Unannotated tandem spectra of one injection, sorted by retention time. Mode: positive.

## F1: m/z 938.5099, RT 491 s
Mass,I(rel) [%]
146.918,15
158.813,3
462.488,2
582.649,3
597.502,9
600.205,2
619.559,47
620.570,10
621.374,2
743.512,50
753.250,2
786.152,2
802.634,100
803.576,3
804.077,4
804.645,5
804.967,3
870.609,6

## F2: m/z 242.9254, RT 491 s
Mass,I(rel) [%]
94.999,10
106.901,100
121.058,7
127.123,7
133.033,7
141.880,13
160.058,11
177.948,16
183.152,13
187.013,10
193.047,10
201.169,18
201.934,7
207.984,7
214.228,7
215.182,16
224.883,7
226.079,7

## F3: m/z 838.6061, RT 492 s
Mass,I(rel) [%]
148.949,6
158.991,17
183.901,57
184.202,100
226.961,25
283.197,7
362.984,19
371.230,10
430.984,45
498.766,6
506.897,9
516.661,8
553.399,9
655.173,6
780.675,88
781.246,19
803.354,7
805.702,8

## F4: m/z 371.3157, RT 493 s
Mass,I(rel) [%]
71.078,12
89.075,1
96.928,1
101.131,14
111.130,50
112.915,2
129.050,100
147.003,26
175.003,3
227.194,1
259.166,2
284.940,9
353.165,2
354.370,3
355.139,6

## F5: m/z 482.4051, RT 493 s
Mass,I(rel) [%]
89.036,24
91.072,5
133.109,35
177.036,9
220.963,4
239.107,13
282.012,5
283.181,100
284.116,7
285.994,5
289.007,16
297.111,9
414.357,6
414.818,5
424.155,4
447.464,5
465.112,5
465.452,6

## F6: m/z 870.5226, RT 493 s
Mass,I(rel) [%]
146.903,16
446.721,2
447.150,2
454.039,2
463.316,3
464.144,1
484.688,4
496.863,2
524.503,2
597.592,5
598.637,2
598.955,1
619.549,42
620.035,4
743.487,41
744.488,5
802.241,3
802.634,100

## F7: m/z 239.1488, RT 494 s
Mass,I(rel) [%]
58.889,14
89.003,100
97.008,6
106.885,7
123.044,9
132.991,81
139.065,5
150.976,9
162.925,9
164.906,5
203.972,6
221.105,10

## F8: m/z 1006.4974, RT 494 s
Mass,I(rel) [%]
146.904,12
344.660,5
477.837,4
530.576,7
597.457,10
619.587,42
666.854,6
743.551,21
745.510,4
772.169,7
801.921,5
802.373,13
802.696,100
803.064,3
803.368,6
870.537,7

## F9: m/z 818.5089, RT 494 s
Mass,I(rel) [%]
162.993,77
222.763,9
227.063,8
544.503,11
546.952,11
635.298,12
636.315,14
759.425,100
759.751,5
760.292,6

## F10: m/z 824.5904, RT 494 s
Mass,I(rel) [%]
426.934,2
483.245,2
568.187,3
597.754,2
612.645,2
620.773,3
688.712,7
689.188,2
737.451,22
756.654,20
757.092,5
766.628,5
777.890,2
778.643,3
780.056,3
780.604,100
781.035,10
781.576,4

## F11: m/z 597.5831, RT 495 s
Mass,I(rel) [%]
78.981,34
81.012,98
82.010,8
83.055,19
91.072,27
93.125,96
95.099,100
104.973,13
107.084,27
109.106,63
121.121,44
133.067,24
135.065,16
147.099,14
149.147,27
153.116,9
159.071,16
160.923,12

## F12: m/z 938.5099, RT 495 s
Mass,I(rel) [%]
139.869,3
146.921,14
218.798,3
324.674,3
394.437,4
552.070,4
595.523,3
597.247,4
619.469,36
620.134,7
743.516,15
750.771,4
772.424,4
802.233,5
802.625,100
803.078,5
803.415,4
871.729,5

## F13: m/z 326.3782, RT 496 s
Mass,I(rel) [%]
165.103,5
183.141,35
186.202,39
187.111,5
188.992,4
190.915,12
197.071,12
235.876,4
250.978,10
258.837,8
263.263,5
279.829,4
290.005,9
309.104,35
309.764,4
311.120,5
318.186,4
326.379,100

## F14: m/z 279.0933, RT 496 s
Mass,I(rel) [%]
87.042,11
109.088,22
123.877,9
149.097,100
154.890,10
158.838,9
164.792,23
167.029,23
194.914,16
201.201,13
219.018,46
220.952,8
223.060,87
236.100,14
250.845,40

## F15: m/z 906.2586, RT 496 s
Mass,I(rel) [%]
166.882,14
221.076,33
239.204,16
295.259,12
341.120,16
341.741,23
344.947,13
355.140,100
358.986,19
363.041,36
429.023,62
431.018,17
760.592,9
788.851,10
811.635,10
821.639,11
835.494,13
846.531,10

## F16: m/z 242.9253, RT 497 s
Mass,I(rel) [%]
72.066,33
93.045,100
113.921,30
121.018,34
155.011,25
162.134,54
168.919,26
182.908,80
198.027,39
200.069,48
201.154,73
226.084,31

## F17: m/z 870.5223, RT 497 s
Mass,I(rel) [%]
109.071,3
123.067,3
136.975,4
146.876,2
251.026,5
462.853,11
523.227,5
530.854,1
543.076,3
593.648,4
597.637,8
598.872,4
619.549,50
743.367,31
743.754,21
802.591,100
803.487,4

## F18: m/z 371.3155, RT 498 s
Mass,I(rel) [%]
71.060,5
86.999,1
101.065,18
110.991,74
129.036,100
147.018,50
212.864,2
214.990,2
226.913,2
240.262,2
241.007,2
245.044,3
259.068,5
268.874,5
285.007,5
307.996,3
353.041,3
355.740,3

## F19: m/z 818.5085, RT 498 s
Mass,I(rel) [%]
102.994,4
162.912,35
217.062,6
274.090,6
306.014,5
371.246,5
391.121,6
409.796,10
418.803,4
425.077,6
504.800,5
635.431,7
681.978,4
749.929,7
759.006,5
759.486,100
760.435,5
802.826,4

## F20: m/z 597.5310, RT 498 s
Mass,I(rel) [%]
79.030,43
81.073,94
83.105,20
91.074,22
93.130,66
95.119,100
97.102,18
104.989,21
107.106,39
119.110,19
121.131,38
123.134,27
131.121,14
133.066,17
135.089,28
145.128,14
147.105,18
161.067,13

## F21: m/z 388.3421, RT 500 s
Mass,I(rel) [%]
80.933,9
89.006,69
100.924,16
110.976,28
129.129,100
132.977,68
146.952,92
223.270,9
225.068,7
240.932,16
259.129,54
275.115,18
329.144,9
340.330,17
343.270,7
371.039,64
371.740,24

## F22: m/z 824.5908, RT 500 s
Mass,I(rel) [%]
138.942,7
184.094,90
357.921,6
401.078,17
425.010,9
434.657,5
472.080,5
485.070,7
597.360,11
597.684,7
620.835,10
737.459,8
780.594,100
780.949,8
818.406,10

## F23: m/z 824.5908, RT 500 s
Mass,I(rel) [%]
327.200,4
552.702,7
562.816,4
620.642,8
688.965,11
737.453,36
756.714,16
766.518,17
766.885,7
776.682,4
778.150,14
778.729,11
780.568,100
789.493,5
802.699,7
806.631,4
807.599,8
821.358,4

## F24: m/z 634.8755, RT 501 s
Mass,I(rel) [%]
86.996,4
91.043,10
158.901,23
177.032,6
226.930,100
289.161,5
292.276,10
295.002,17
304.711,7
362.880,23
363.205,8
430.828,6
436.925,5
472.663,4
514.752,5
617.478,23

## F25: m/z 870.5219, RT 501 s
Mass,I(rel) [%]
107.005,4
147.058,9
209.153,2
242.772,3
378.802,2
511.003,3
562.521,4
597.744,10
598.638,3
614.918,2
619.596,27
620.178,5
743.539,32
802.636,100
803.105,3
810.475,9
813.264,2
870.514,10

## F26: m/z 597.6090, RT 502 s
Mass,I(rel) [%]
79.064,52
81.032,100
93.076,75
97.132,17
105.117,20
107.124,56
109.108,49
119.080,24
121.118,55
122.151,8
123.126,23
133.126,20
137.080,8
147.115,18
149.111,14
161.115,12
163.112,9
175.111,9

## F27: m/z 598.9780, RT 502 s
Mass,I(rel) [%]
78.983,39
81.022,100
82.064,14
91.071,24
93.043,69
95.088,98
96.132,25
105.041,30
107.110,37
109.122,44
110.144,15
117.052,16
119.145,12
121.132,39
123.157,14
133.041,17
135.162,16
149.011,12

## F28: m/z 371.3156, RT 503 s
Mass,I(rel) [%]
71.016,19
89.098,3
90.952,5
101.134,17
110.996,64
129.039,100
132.850,2
147.038,47
235.041,2
241.179,5
259.017,4
265.001,1
268.032,4
268.807,2
355.032,2

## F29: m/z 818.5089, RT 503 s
Mass,I(rel) [%]
378.811,39
398.198,16
443.413,18
480.225,18
601.377,25
637.632,21
759.421,100
760.826,35

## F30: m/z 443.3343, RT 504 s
Mass,I(rel) [%]
96.892,5
129.007,11
132.927,8
146.941,8
164.983,12
195.154,5
209.179,5
220.935,6
230.999,8
269.140,19
277.342,10
287.172,12
297.996,9
308.789,5
315.159,100
327.274,8
426.498,13
427.187,33

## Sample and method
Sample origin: Komagataella phaffii
Mass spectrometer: Orbitrap ID-X
This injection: material: yeast cells; method: reverse phase, positive mode, MSn (MS3) on Orbitrap ID-X
Data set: Komagataella phaffii lipids RP IDX
Repository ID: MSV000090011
